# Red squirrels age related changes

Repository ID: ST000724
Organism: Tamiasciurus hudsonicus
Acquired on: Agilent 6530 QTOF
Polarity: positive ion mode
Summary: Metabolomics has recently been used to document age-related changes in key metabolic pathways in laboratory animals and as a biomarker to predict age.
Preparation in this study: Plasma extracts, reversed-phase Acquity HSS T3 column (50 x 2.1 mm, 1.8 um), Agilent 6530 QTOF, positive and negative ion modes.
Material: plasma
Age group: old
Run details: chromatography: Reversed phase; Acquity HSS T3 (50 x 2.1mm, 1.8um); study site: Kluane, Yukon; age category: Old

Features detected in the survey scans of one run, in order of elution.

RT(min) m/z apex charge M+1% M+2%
24.17 431.749 6.4e3 2 55 -
24.17 361.168 6.3e3 1 26 36
24.17 795.032 3.5e3 - - -
24.17 430.745 3.3e3 - - -
24.17 432.747 3.3e3 2 55 -
24.17 616.266 3.2e3 - - -
24.17 502.330 1.2e4 - - -
24.17 764.524 1.1e4 1 45 -
24.17 391.754 7.1e3 2 50 -
24.17 800.532 5.0e3 - - -
24.17 816.539 4.7e3 2 86 -
24.17 822.526 4.4e3 - - -
24.17 804.039 3.9e3 - - -
24.17 824.029 2.9e3 - - -
24.18 813.541 7.9e3 2 90 -
24.23 797.522 6.5e3 2 89 -
24.23 714.508 2.8e3 1 43 -
24.24 801.540 1.2e4 2 106 -
24.24 810.535 7.6e3 2 73 -
24.24 337.167 7.6e3 1 21 -
24.24 419.253 3.6e3 - - -
24.24 785.028 3.6e3 - - -
24.25 788.536 1.2e4 2 98 -
24.25 419.748 1.0e4 2 47 -
24.25 762.520 7.6e3 1 48 -
24.25 792.042 6.4e3 - - -
24.25 406.741 6.4e3 2 47 -
24.25 775.534 5.7e3 2 83 -
24.25 285.132 4.2e3 2 47 -
24.25 420.748 4.1e3 2 55 -
24.25 503.334 3.9e3 - - -
24.25 810.026 2.9e3 - - -
24.26 751.574 1.7e4 1 48 15
24.26 802.561 7.6e3 - - -
24.26 367.337 6.7e3 1 32 -
24.26 384.273 5.8e3 2 52 -
24.26 407.740 3.0e3 2 49 -
24.26 678.542 2.9e3 1 55 -
24.27 615.262 7.5e3 - - -
24.27 824.569 5.5e3 1 62 -
24.27 822.539 2.8e3 - - -
24.27 159.982 5.0e3 1 15 -
24.27 142.990 4.8e3 - - -
24.27 866.522 4.0e3 1 49 26
24.27 872.535 3.9e3 1 56 -
24.27 884.497 3.4e3 1 74 -
24.27 846.542 3.0e3 - - -
24.27 856.564 3.0e3 - - -
24.28 99.969 1.4e4 - - -
24.28 140.995 1.2e4 - - -
24.28 141.959 1.1e4 - - -
24.28 794.566 1.1e4 1 57 -
24.28 127.957 7.7e3 - - -
24.28 173.962 5.8e3 - - -
24.28 182.969 4.9e3 - - -
24.28 877.726 4.6e3 1 66 42
24.28 716.559 4.0e3 - - -
24.28 862.510 3.5e3 1 57 55
24.28 669.557 3.4e3 1 50 -
24.28 818.553 3.3e3 1 64 96
24.28 717.577 3.1e3 - - -
24.28 138.972 2.8e3 - - -
24.29 145.954 1.7e4 1 9 15
24.29 385.754 1.2e4 2 43 -
24.29 369.352 5.9e3 1 36 -
24.29 776.541 5.2e3 1 67 -
24.29 777.032 4.1e3 2 85 -
24.29 167.010 3.8e3 - - -
24.29 780.042 3.7e3 - - -
24.29 749.614 3.4e3 - - -
24.29 738.542 3.1e3 1 57 -
24.29 113.976 2.9e3 - - -
24.29 786.022 2.8e3 1 47 -
24.30 796.576 6.2e3 - - -
24.30 101.965 4.9e3 - - -
24.30 116.986 4.6e3 - - -
24.30 797.563 4.4e3 - - -
24.30 174.958 4.3e3 - - -
24.30 798.543 3.6e3 1 58 -
24.30 789.544 3.2e3 - - -
24.31 792.551 1.9e4 1 50 -
24.31 372.272 1.4e4 2 44 -
24.31 763.050 4.5e3 1 61 -
24.31 404.763 3.9e3 2 45 -
24.31 800.529 3.2e3 - - -
24.32 420.748 3.9e3 - - -
24.32 504.345 3.8e3 - - -
24.32 775.053 4.1e3 2 91 -
24.32 617.277 3.7e3 1 35 -
24.33 813.543 1.1e4 1 69 -
24.33 816.548 7.5e3 2 78 -
24.33 822.528 5.4e3 2 89 -
24.34 385.168 4.0e3 1 27 49
24.34 835.032 3.9e3 1 76 -
24.35 856.582 1.0e4 1 52 19
24.35 825.542 8.7e3 2 107 -
24.35 431.749 5.9e3 - - -
24.35 430.747 3.2e3 2 55 -
24.35 890.521 3.0e3 1 62 28
24.36 764.525 1.7e4 1 58 -
24.36 772.572 8.9e3 1 37 20
24.36 787.521 3.1e3 - - -
24.37 739.573 1.4e4 - - -
24.37 854.565 1.2e4 1 50 -
24.37 814.041 1.0e4 2 72 -
24.37 378.272 5.0e3 2 52 -
24.37 432.754 3.7e3 2 51 -
24.37 379.335 3.2e3 - - -
24.38 478.330 1.4e4 1 30 7
24.38 591.263 6.8e3 1 49 13
24.38 823.532 5.2e3 2 75 -
24.38 815.043 4.7e3 2 73 -
24.38 432.255 3.7e3 - - -
24.38 801.541 1.8e4 2 99 -
24.38 811.029 8.7e3 1 56 -
24.38 361.168 6.4e3 1 25 44
24.38 418.748 3.9e3 2 64 -
24.38 810.019 3.3e3 - - -
24.38 812.543 3.2e3 - - -
24.39 790.561 3.3e3 1 62 -
24.40 740.529 3.5e3 - - -
24.41 720.555 3.8e3 1 50 -
24.42 789.541 4.1e3 2 95 -
24.51 770.569 1.5e4 1 48 -
24.51 777.541 1.5e4 2 101 -
24.51 716.524 1.2e4 1 44 10
24.51 787.028 6.1e3 2 97 -
24.51 381.351 2.9e3 - - -
24.52 796.583 1.0e4 1 56 22
24.52 478.329 9.8e3 1 31 -
24.52 337.167 6.1e3 1 21 40
24.52 790.547 5.3e3 1 46 -
24.52 591.263 4.9e3 1 48 -
24.52 407.747 4.8e3 2 48 -
24.52 754.574 3.9e3 - - -
24.52 789.539 2.9e3 2 94 -
24.53 792.586 1.4e4 1 54 -
24.53 804.553 1.2e4 1 71 -
24.53 143.959 9.4e3 - - -
24.53 184.985 7.8e3 1 7 41
24.53 168.982 6.9e3 - - -
24.53 145.954 4.1e3 - - -
24.53 99.970 3.1e3 - - -
24.53 814.567 3.0e3 - - -
24.53 140.995 2.9e3 - - -
24.53 743.604 2.9e3 - - -
24.53 125.986 1.4e4 - - -
24.53 802.547 1.0e4 2 92 -
24.53 84.960 5.8e3 - - -
24.53 812.036 4.9e3 - - -
24.53 794.572 4.6e3 - - -
24.53 806.054 3.6e3 - - -
24.53 141.959 3.3e3 - - -
24.54 423.770 1.5e4 2 57 -
24.54 827.555 5.4e3 2 103 -
24.54 361.167 3.4e3 - - -
24.54 820.576 3.2e3 1 59 -
24.55 730.574 4.3e3 1 51 29
24.56 768.566 1.1e4 1 42 -
24.56 815.556 5.5e3 2 97 -
24.56 824.544 3.5e3 2 83 -
24.63 803.557 1.4e4 2 99 -
24.63 812.547 8.6e3 2 71 -
24.63 504.346 8.0e3 1 30 8
24.63 430.381 5.8e3 - - -
24.63 764.522 5.6e3 1 51 -
24.63 805.057 3.9e3 - - -
24.64 431.388 1.1e4 1 32 -
24.64 617.279 4.6e3 1 39 20
24.64 420.758 4.2e3 2 49 -
24.64 777.067 3.5e3 2 102 -
24.64 145.955 3.5e3 - - -
24.64 140.996 2.9e3 - - -
24.65 125.987 1.7e4 - - -
24.65 143.959 8.9e3 - - -
24.65 84.960 7.1e3 - - -
24.65 184.986 7.1e3 1 9 46
24.65 168.983 6.5e3 1 19 -
24.65 748.533 6.4e3 1 36 -
24.65 749.532 3.2e3 - - -
24.65 385.281 3.2e3 2 43 -
24.65 141.959 3.0e3 - - -
24.66 820.582 1.1e4 1 55 -
24.66 381.352 8.3e3 1 26 -
24.66 821.584 5.6e3 - - -
24.67 822.592 6.7e3 1 51 -
24.68 423.769 3.3e3 2 59 -
24.68 925.514 3.2e3 1 74 -
24.69 753.590 1.4e4 1 53 17
24.71 819.064 3.6e3 - - -
24.72 591.263 7.2e3 1 45 17
24.72 718.575 5.9e3 1 50 17
24.72 669.559 3.7e3 1 58 -
24.72 907.703 2.8e3 1 66 -
24.73 724.528 1.7e4 1 49 19
24.73 746.536 3.5e3 - - -
24.73 815.566 3.4e3 - - -
24.74 816.588 9.0e3 1 60 -
24.74 754.552 4.9e3 - - -
24.74 778.552 3.4e3 2 85 -
